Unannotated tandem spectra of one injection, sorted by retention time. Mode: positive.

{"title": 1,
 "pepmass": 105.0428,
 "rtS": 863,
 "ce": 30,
 "mass_to_charge": [59.896, 61.085, 65.044],
 "int": [39, 100, 46]}

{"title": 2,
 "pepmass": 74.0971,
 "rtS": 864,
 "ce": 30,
 "mass_to_charge": [56.050, 57.034, 70.066, 74.097],
 "int": [29, 14, 1, 100]}

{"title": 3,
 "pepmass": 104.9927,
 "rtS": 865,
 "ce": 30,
 "mass_to_charge": [59.983, 60.082, 61.085],
 "int": [44, 100, 91]}

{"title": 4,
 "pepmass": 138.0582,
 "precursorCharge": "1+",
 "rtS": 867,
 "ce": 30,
 "mass_to_charge": [78.985, 96.012, 96.996, 115.006, 120.011, 120.048, 121.102],
 "int": [8, 7, 31, 1, 9, 100, 4]}

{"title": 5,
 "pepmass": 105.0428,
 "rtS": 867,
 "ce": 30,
 "mass_to_charge": [55.001, 60.081, 61.085, 68.892],
 "int": [39, 70, 100, 36]}

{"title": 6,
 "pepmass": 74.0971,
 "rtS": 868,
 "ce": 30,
 "mass_to_charge": [56.050, 57.034, 70.066, 74.097],
 "int": [28, 13, 1, 100]}

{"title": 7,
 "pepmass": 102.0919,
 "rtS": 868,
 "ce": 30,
 "mass_to_charge": [56.050, 57.046, 58.066, 59.074, 60.056, 60.082, 84.064, 87.069, 87.987, 102.092],
 "int": [1, 1, 36, 52, 1, 2, 1, 1, 1, 100]}

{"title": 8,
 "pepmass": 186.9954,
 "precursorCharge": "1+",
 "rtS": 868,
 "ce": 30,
 "mass_to_charge": [88.022, 104.993],
 "int": [2, 100]}

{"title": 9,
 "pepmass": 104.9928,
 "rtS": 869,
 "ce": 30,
 "mass_to_charge": [60.082, 61.085, 94.978],
 "int": [72, 100, 48]}

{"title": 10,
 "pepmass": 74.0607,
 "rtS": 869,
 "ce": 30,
 "mass_to_charge": [56.050, 57.034, 70.066, 74.061],
 "int": [100, 53, 6, 89]}

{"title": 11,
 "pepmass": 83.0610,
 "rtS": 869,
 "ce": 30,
 "mass_to_charge": [54.035, 55.030, 55.055, 56.050, 83.061],
 "int": [1, 1, 1, 5, 100]}

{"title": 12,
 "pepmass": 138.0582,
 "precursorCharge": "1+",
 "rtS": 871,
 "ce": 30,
 "mass_to_charge": [78.985, 96.012, 96.996, 115.006, 115.147, 120.011, 120.048, 121.102, 121.113, 138.054],
 "int": [9, 8, 30, 2, 1, 9, 100, 4, 1, 7]}

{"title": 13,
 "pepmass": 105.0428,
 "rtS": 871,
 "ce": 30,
 "mass_to_charge": [54.043, 60.082, 61.085, 103.055],
 "int": [38, 100, 53, 43]}

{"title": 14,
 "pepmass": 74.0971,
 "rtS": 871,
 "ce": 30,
 "mass_to_charge": [56.050, 57.034, 70.066, 74.097],
 "int": [24, 12, 1, 100]}

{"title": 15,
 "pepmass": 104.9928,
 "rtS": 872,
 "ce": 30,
 "mass_to_charge": [53.947, 59.069, 60.081, 61.085, 103.055],
 "int": [30, 35, 83, 100, 39]}

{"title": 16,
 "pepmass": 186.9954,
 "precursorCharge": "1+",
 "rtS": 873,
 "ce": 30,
 "mass_to_charge": [88.022, 104.993],
 "int": [1, 100]}

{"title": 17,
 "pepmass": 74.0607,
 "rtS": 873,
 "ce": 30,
 "mass_to_charge": [56.050, 57.034, 70.066, 74.061],
 "int": [99, 51, 6, 100]}

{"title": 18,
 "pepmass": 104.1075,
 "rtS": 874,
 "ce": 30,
 "mass_to_charge": [58.066, 59.074, 60.082, 86.061, 87.045, 104.107],
 "int": [11, 1, 33, 1, 1, 100]}

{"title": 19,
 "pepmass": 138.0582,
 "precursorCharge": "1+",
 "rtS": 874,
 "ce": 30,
 "mass_to_charge": [78.985, 96.012, 96.933, 96.996, 115.006, 120.011, 120.048, 121.102, 138.055],
 "int": [9, 8, 1, 37, 1, 11, 100, 4, 8]}

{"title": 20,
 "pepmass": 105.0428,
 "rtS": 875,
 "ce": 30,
 "mass_to_charge": [53.058, 61.085, 81.978],
 "int": [36, 100, 55]}

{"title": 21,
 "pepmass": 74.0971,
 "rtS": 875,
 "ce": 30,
 "mass_to_charge": [56.050, 57.034, 57.045, 70.066, 74.097],
 "int": [27, 13, 2, 1, 100]}

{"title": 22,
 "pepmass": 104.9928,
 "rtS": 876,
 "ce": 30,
 "mass_to_charge": [61.085, 65.007, 85.888],
 "int": [100, 47, 47]}

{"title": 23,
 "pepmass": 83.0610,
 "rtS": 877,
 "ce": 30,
 "mass_to_charge": [55.030, 56.050, 83.061],
 "int": [1, 5, 100]}

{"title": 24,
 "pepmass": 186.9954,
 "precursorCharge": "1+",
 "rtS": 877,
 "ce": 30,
 "mass_to_charge": [88.022, 104.993],
 "int": [1, 100]}

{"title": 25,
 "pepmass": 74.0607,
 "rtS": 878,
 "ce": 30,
 "mass_to_charge": [56.050, 57.034, 70.066, 74.061],
 "int": [100, 48, 4, 88]}

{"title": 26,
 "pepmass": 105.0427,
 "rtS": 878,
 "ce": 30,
 "mass_to_charge": [60.082, 61.085, 76.026, 103.055],
 "int": [89, 100, 66, 77]}

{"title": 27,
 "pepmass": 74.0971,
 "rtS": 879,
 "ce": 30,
 "mass_to_charge": [56.050, 57.034, 70.066, 74.097],
 "int": [27, 14, 1, 100]}

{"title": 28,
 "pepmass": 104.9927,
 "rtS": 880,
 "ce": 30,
 "mass_to_charge": [59.069, 61.085],
 "int": [67, 100]}

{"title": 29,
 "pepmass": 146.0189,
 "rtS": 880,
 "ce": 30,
 "mass_to_charge": [57.034, 87.045, 98.060, 128.042, 128.071],
 "int": [68, 100, 40, 48, 46]}

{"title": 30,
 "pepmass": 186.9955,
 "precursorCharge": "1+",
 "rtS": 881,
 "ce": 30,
 "mass_to_charge": [88.022, 104.993],
 "int": [1, 100]}

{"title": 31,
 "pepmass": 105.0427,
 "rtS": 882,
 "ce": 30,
 "mass_to_charge": [58.890, 59.069, 60.015, 60.081, 61.085, 78.066, 87.993],
 "int": [58, 64, 58, 90, 100, 70, 68]}

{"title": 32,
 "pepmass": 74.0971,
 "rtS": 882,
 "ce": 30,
 "mass_to_charge": [56.050, 57.034, 57.071, 70.066, 74.097],
 "int": [28, 15, 1, 1, 100]}

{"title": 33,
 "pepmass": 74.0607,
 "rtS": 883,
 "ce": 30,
 "mass_to_charge": [56.050, 57.034, 70.066, 74.061],
 "int": [100, 50, 4, 83]}

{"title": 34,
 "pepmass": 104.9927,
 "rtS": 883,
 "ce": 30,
 "mass_to_charge": [52.991, 59.069, 60.081, 61.085, 76.081, 82.043],
 "int": [61, 100, 85, 93, 81, 73]}

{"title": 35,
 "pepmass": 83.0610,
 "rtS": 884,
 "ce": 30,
 "mass_to_charge": [55.030, 55.055, 56.050, 83.061],
 "int": [1, 1, 6, 100]}

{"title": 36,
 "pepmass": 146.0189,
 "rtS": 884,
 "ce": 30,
 "mass_to_charge": [57.034, 59.021, 72.998, 86.060, 87.044],
 "int": [69, 56, 48, 86, 100]}

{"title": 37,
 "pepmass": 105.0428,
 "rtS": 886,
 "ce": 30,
 "mass_to_charge": [60.081, 61.085, 66.909, 67.019, 77.885, 103.055],
 "int": [75, 100, 48, 47, 51, 66]}

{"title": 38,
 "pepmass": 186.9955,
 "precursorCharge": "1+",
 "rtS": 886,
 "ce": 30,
 "mass_to_charge": [88.022, 104.993],
 "int": [1, 100]}

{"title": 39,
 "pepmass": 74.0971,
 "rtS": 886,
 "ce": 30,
 "mass_to_charge": [56.050, 57.034, 70.066, 74.097],
 "int": [26, 13, 2, 100]}

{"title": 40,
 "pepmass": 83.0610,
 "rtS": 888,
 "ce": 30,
 "mass_to_charge": [54.035, 55.030, 55.055, 56.050, 83.061],
 "int": [1, 1, 1, 5, 100]}

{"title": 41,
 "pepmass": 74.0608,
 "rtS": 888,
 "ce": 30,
 "mass_to_charge": [56.050, 57.034, 57.046, 70.066, 74.061],
 "int": [100, 49, 7, 4, 86]}

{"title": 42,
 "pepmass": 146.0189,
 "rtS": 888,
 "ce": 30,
 "mass_to_charge": [57.034, 74.074, 86.061, 87.045, 98.060],
 "int": [56, 31, 56, 100, 42]}

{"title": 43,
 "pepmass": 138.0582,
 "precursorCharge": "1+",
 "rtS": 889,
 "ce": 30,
 "mass_to_charge": [78.985, 93.070, 96.012, 96.996, 120.011, 120.048, 121.101, 138.054],
 "int": [10, 1, 8, 32, 8, 100, 3, 6]}

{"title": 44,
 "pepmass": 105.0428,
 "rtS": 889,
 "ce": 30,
 "mass_to_charge": [52.898, 59.069, 60.034, 60.082, 61.085],
 "int": [43, 52, 46, 93, 100]}

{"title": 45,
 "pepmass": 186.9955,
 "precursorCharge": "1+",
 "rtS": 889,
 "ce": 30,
 "mass_to_charge": [88.022, 104.993],
 "int": [1, 100]}

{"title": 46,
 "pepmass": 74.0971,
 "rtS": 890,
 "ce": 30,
 "mass_to_charge": [56.050, 57.034, 70.066, 74.097],
 "int": [25, 12, 1, 100]}

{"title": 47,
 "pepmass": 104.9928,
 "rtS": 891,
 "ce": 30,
 "mass_to_charge": [61.085, 64.949, 67.894, 79.055],
 "int": [100, 61, 51, 57]}

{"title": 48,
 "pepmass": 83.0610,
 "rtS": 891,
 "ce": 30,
 "mass_to_charge": [55.030, 55.055, 56.050, 83.061],
 "int": [1, 1, 6, 100]}

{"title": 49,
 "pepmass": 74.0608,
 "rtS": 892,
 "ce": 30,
 "mass_to_charge": [56.050, 57.034, 70.066, 74.061],
 "int": [100, 50, 5, 91]}

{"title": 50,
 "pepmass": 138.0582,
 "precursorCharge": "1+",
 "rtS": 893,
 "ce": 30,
 "mass_to_charge": [78.001, 78.985, 96.012, 96.996, 115.006, 120.012, 120.048, 121.101, 138.055],
 "int": [1, 10, 9, 34, 2, 9, 100, 3, 6]}

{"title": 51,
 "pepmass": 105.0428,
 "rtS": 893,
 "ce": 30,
 "mass_to_charge": [60.082, 61.085],
 "int": [92, 100]}

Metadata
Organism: Mus musculus
Mass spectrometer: Thermo Q Exactive HF-X Orbitrap
Method: HILIC positive mode
Genotype: wild type
Treatment: fed (control)
Material: Liver
Extract: acetonitrile/methanol/water 4/4/2
Dataset: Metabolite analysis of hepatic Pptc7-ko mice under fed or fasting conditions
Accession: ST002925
